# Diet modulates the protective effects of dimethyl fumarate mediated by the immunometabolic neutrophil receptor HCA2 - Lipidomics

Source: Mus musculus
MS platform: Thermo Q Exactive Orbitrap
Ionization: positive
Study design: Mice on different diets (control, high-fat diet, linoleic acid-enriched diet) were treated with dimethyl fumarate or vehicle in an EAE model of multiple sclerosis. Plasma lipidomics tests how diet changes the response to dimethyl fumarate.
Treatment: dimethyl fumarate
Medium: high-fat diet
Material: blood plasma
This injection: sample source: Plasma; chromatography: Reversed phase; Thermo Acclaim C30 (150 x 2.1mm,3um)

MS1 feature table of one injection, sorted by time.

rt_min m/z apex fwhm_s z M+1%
15.16 627.534 1.7e5 12 - -
15.21 792.671 9.8e6 12 1 54
15.21 630.619 5.2e6 12 1 48
15.21 668.595 4.3e6 12 1 46
15.21 1619.328 3.7e6 10 1 107
15.21 892.680 3.6e6 17 1 61
15.21 628.603 1.9e6 12 1 42
15.21 646.613 1.0e6 10 - -
15.21 1642.339 9.5e5 12 1 94
15.21 914.662 8.1e5 14 1 54
15.21 612.608 7.9e5 10 1 42
15.21 1012.736 5.1e5 10 1 76
15.21 836.617 4.8e5 32 1 41
15.21 1632.309 4.6e5 13 - -
15.21 1479.277 4.4e5 8 - -
15.21 648.628 3.2e5 10 - -
15.21 1688.319 2.5e5 8 - -
15.21 834.638 1.7e5 10 - -
15.25 811.686 3.9e6 10 1 33
15.25 900.649 4.9e5 12 1 53
15.25 1036.625 1.9e5 12 1 50
15.25 1369.386 1.5e5 9 - -
15.28 1217.824 3.4e5 11 1 62
15.28 1195.842 3.1e5 11 - -
15.28 693.543 1.7e5 9 - -
15.32 996.743 8.4e5 13 1 63
15.32 651.534 2.7e5 10 1 44
15.39 529.462 4.1e6 11 1 39
15.39 671.523 3.0e6 11 1 43
15.39 569.454 1.2e6 11 1 39
15.39 545.457 6.9e5 11 - -
15.39 473.399 5.6e5 11 1 35
15.39 546.462 4.2e5 11 1 28
15.39 828.588 4.1e5 14 1 54
15.39 555.581 4.0e5 11 1 40
15.39 870.558 4.0e5 11 1 45
15.39 687.496 3.0e5 8 - -
15.39 694.598 1.7e5 8 - -
15.42 766.656 1.0e7 12 1 50
15.42 784.667 8.0e6 12 1 52
15.42 758.607 6.4e6 11 1 47
15.42 604.603 4.2e6 12 1 43
15.42 617.587 2.1e6 11 1 46
15.42 666.567 1.8e6 11 1 47
15.42 780.589 1.6e6 11 1 45
15.42 642.580 1.2e6 8 1 41
15.42 802.571 8.9e5 14 1 49
15.42 1590.310 8.8e5 10 - -
15.42 586.592 7.0e5 10 1 46
15.42 874.631 4.5e5 12 1 51
15.42 602.588 4.4e5 12 1 47
15.42 1593.318 4.3e5 10 - -
15.42 938.546 3.1e5 11 1 52
15.42 1010.611 3.1e5 10 1 52
15.42 992.709 2.9e5 10 1 75
15.42 620.598 2.8e5 10 - -
15.42 850.573 2.6e5 11 1 48
15.42 622.614 2.4e5 12 1 43
15.42 1006.533 1.7e5 14 - -
15.42 864.606 1.6e5 16 1 45
15.46 866.664 7.8e6 16 1 56
15.46 850.669 4.1e6 21 1 57
15.46 970.727 2.0e6 12 1 66
15.46 888.646 1.3e6 14 1 60
15.46 1619.327 9.8e5 10 1 97
15.46 872.651 8.1e5 17 1 49
15.46 669.620 4.8e5 13 1 60
15.46 654.640 3.7e5 9 - -
15.46 956.633 3.5e5 16 1 49
15.46 918.698 2.4e5 14 1 57
15.46 885.670 2.1e5 9 - -
15.46 820.621 2.0e5 16 1 50
15.46 762.638 1.6e5 21 - -
15.51 906.260 3.3e6 11 1 90
15.51 1039.631 6.8e5 18 1 54
15.51 864.685 5.6e5 20 1 57
15.51 920.645 3.6e5 17 1 53
15.51 562.520 2.2e5 11 1 39
15.51 985.660 2.1e5 27 1 51
15.51 886.669 1.9e5 15 - -
15.51 1053.647 1.8e5 26 1 54
15.56 903.656 2.8e6 18 1 53
15.56 971.643 9.3e5 18 1 57
15.56 1107.618 4.6e5 18 1 58
15.56 893.626 2.7e5 18 - -
15.56 1175.606 2.6e5 18 1 74
15.56 1121.635 1.8e5 18 1 58
15.56 1243.593 1.7e5 21 1 52
15.56 988.631 1.7e5 20 - -
15.56 1029.600 1.6e5 21 - -
15.56 834.638 1.6e5 14 - -
15.56 1163.752 1.5e5 18 1 73
15.58 664.458 4.0e5 20 1 29
15.58 828.671 2.0e5 13 - -
15.58 961.613 1.7e5 22 - -
15.61 750.409 5.7e5 15 1 48
15.61 685.437 4.8e5 17 1 52
15.61 900.685 3.7e5 18 1 60
15.61 1355.835 3.4e5 10 1 93
15.64 1079.900 6.0e5 7 1 83
15.64 551.444 2.7e5 10 1 37
15.64 794.607 2.6e5 11 1 46
15.64 721.574 2.1e5 7 1 53
15.66 1498.938 5.5e5 11 1 74
15.66 1520.919 2.8e5 11 1 87
15.66 1515.965 2.4e5 11 1 80
15.72 808.624 2.4e6 11 1 42
15.72 593.600 1.0e6 9 1 37
15.72 688.623 9.2e5 17 1 48
15.72 864.647 8.0e5 20 1 54
15.72 666.641 6.9e5 12 1 47
15.72 849.686 6.5e5 14 - -
15.72 830.605 5.4e5 11 1 43
15.72 811.667 5.4e5 20 1 50
15.72 615.581 5.2e5 11 1 41
15.72 852.588 4.1e5 14 1 46
15.72 667.604 3.7e5 11 1 61
15.72 917.673 3.1e5 25 1 44
15.72 932.635 2.9e5 17 1 61
15.72 912.711 1.8e5 9 1 55
15.76 842.665 6.4e6 17 1 51
15.76 827.703 3.0e6 14 1 53
15.76 789.686 2.4e6 16 1 48
15.76 972.744 1.0e6 11 1 64
15.76 946.729 3.2e5 11 1 64
15.76 992.764 2.5e5 11 1 63
15.76 1014.749 2.3e5 12 1 48
15.76 648.630 1.7e5 23 1 43
15.79 832.665 1.3e6 12 1 51
15.79 656.597 6.5e5 9 1 41
15.79 784.624 5.6e5 11 1 49
15.79 752.621 4.4e5 11 1 61
15.79 792.672 3.4e5 11 1 53
15.79 810.686 3.0e5 9 - -
15.79 616.605 2.6e5 10 1 49
15.79 727.484 2.2e5 26 1 49
15.79 593.456 2.1e5 9 1 36
15.79 630.620 2.1e5 11 1 45
15.79 634.615 1.7e5 9 1 40
15.79 670.612 1.7e5 10 1 39
15.79 706.505 1.7e5 26 1 31
15.82 858.639 2.3e5 10 1 56
15.85 619.603 3.6e5 16 1 42
15.90 662.607 1.3e6 12 1 47
15.90 640.625 9.5e5 12 1 44
15.90 622.614 1.6e5 14 1 43
15.93 902.701 8.8e5 16 1 57
15.93 746.607 5.4e5 19 1 38
15.93 705.502 3.6e5 28 - -
15.93 840.683 3.3e5 22 1 44
15.93 924.683 2.8e5 12 1 44
15.93 918.698 2.4e5 18 1 62
15.93 821.667 1.7e5 11 - -
15.93 758.642 1.7e5 40 1 51
15.93 895.699 1.7e5 29 - -
15.98 833.710 2.8e6 12 1 55
15.98 855.693 8.2e5 12 1 52
15.98 874.668 6.8e5 24 1 55
15.98 677.548 6.5e5 11 1 43
15.98 684.650 6.1e5 11 1 54
15.98 846.706 6.0e5 11 1 55
15.98 804.649 5.0e5 14 1 54
15.98 796.623 3.8e5 14 1 61
15.98 801.624 3.2e5 12 1 70
15.98 923.680 2.2e5 12 - -
15.98 801.585 2.2e5 12 - -
15.98 798.636 2.0e5 15 1 40
15.98 672.592 1.8e5 9 - -
15.98 808.662 1.6e5 12 - -
16.02 891.654 5.5e6 15 1 50
16.02 852.686 2.4e6 27 1 53
16.02 959.642 1.9e6 15 1 57
16.02 1027.630 1.3e6 15 1 58
16.02 876.685 1.2e6 25 - -
16.02 1095.618 9.4e5 15 1 60
16.02 908.644 7.0e5 15 1 57
16.02 881.625 5.8e5 15 1 58
16.02 839.638 5.4e5 14 1 58
16.02 1624.344 5.2e5 9 1 103
16.02 630.580 5.0e5 12 1 53
16.02 948.743 4.9e5 15 1 65
16.02 905.670 4.4e5 15 1 52
16.02 976.631 4.1e5 15 1 33
16.02 973.657 4.0e5 15 1 46
16.02 1041.645 3.9e5 15 1 50
16.02 1109.632 3.9e5 15 1 53
16.02 996.742 3.8e5 11 1 69
16.02 824.168 3.4e5 10 - -
16.02 949.613 3.1e5 17 1 57
16.02 830.662 2.7e5 24 1 49
16.02 1044.618 2.6e5 15 1 50
16.02 827.671 2.5e5 15 - -
16.02 764.593 2.4e5 14 1 63
16.02 898.666 2.1e5 23 1 74
16.02 1085.588 2.1e5 17 1 46
16.02 590.587 1.9e5 14 1 51
16.02 1112.606 1.8e5 15 1 68
16.02 1224.505 1.7e5 9 2 108
16.02 1180.596 1.7e5 19 1 55
16.02 783.674 1.6e5 14 1 65
